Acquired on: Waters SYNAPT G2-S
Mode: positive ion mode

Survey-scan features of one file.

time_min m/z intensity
8.36 482.360 3.9e4
8.40 360.362 2.4e4
8.52 360.362 9.7e4
8.55 430.389 1.7e4
8.75 556.441 1.0e4
8.77 524.370 2.8e4
8.77 468.389 1.1e4
8.77 512.414 9.6e3
8.79 363.310 1.1e4
8.79 407.336 8.3e3
8.86 269.099 1.2e4
8.86 388.393 7.9e3
9.06 377.326 8.6e3
9.12 792.588 2.1e4
9.31 682.509 7.8e3
9.32 391.342 8.4e3
9.95 429.240 2.0e4
9.95 413.266 2.0e4
10.26 550.629 6.2e4
10.45 457.271 8.2e3
10.45 441.297 8.2e3
10.63 826.625 9.0e3
10.65 509.323 4.1e4
10.65 493.350 2.0e4
10.65 327.253 1.1e4
10.65 488.394 8.2e3
10.70 782.598 9.2e3
11.17 663.453 1.5e4
11.17 685.435 1.2e4
11.17 701.409 1.1e4
11.56 537.355 8.8e4
11.56 521.381 4.0e4
11.56 516.425 2.4e4
11.56 355.284 1.4e4
11.56 1019.772 7.7e3
12.41 522.597 1.4e4
12.87 565.386 4.9e4
12.87 549.412 2.2e4
12.87 544.457 1.5e4
12.90 818.605 1.0e4
12.93 792.590 6.9e4
13.10 214.918 3.0e4
13.10 139.988 1.1e4
13.15 1039.792 2.0e4
13.15 1097.547 1.1e4
13.15 1104.592 8.1e3
13.17 985.911 4.4e4
13.17 1036.735 3.4e4
13.17 1101.485 2.8e4
13.17 984.695 2.8e4
13.17 1040.174 2.8e4
13.17 1166.210 2.6e4
13.17 1036.788 2.6e4
13.17 1037.009 2.4e4
13.17 1101.362 2.4e4
13.17 1100.484 2.3e4
13.17 1181.704 1.7e4
13.17 1169.508 1.7e4
13.17 1166.136 1.6e4
13.17 1097.713 1.5e4
13.17 1166.389 1.2e4
13.17 1166.262 1.2e4
13.17 1097.853 9.8e3
13.17 1100.365 8.8e3
13.20 1039.563 4.7e4
13.20 1039.334 3.8e4
13.20 1097.770 3.5e4
13.20 1100.323 3.5e4
13.20 1097.604 3.1e4
13.20 982.437 2.8e4
13.20 1101.419 2.6e4
13.20 985.851 2.6e4
13.20 1040.399 2.6e4
13.20 1039.505 2.5e4
13.20 1039.626 1.9e4
13.20 982.164 1.9e4
13.20 982.378 1.9e4
13.20 1040.008 1.4e4
13.20 1166.077 1.2e4
13.20 985.493 1.1e4
13.20 1170.200 8.4e3
13.20 1166.328 8.1e3
13.20 1166.455 8.0e3
13.22 1100.878 3.1e4
13.22 1170.330 2.7e4
13.22 1101.795 2.4e4
13.22 1166.017 1.6e4
13.22 985.060 1.6e4
13.22 1169.321 1.1e4
13.22 1101.196 1.0e4
13.22 985.324 8.7e3
13.23 1170.022 1.7e4
13.23 1170.263 1.4e4
13.23 113.964 1.0e4
13.23 1181.897 7.9e3
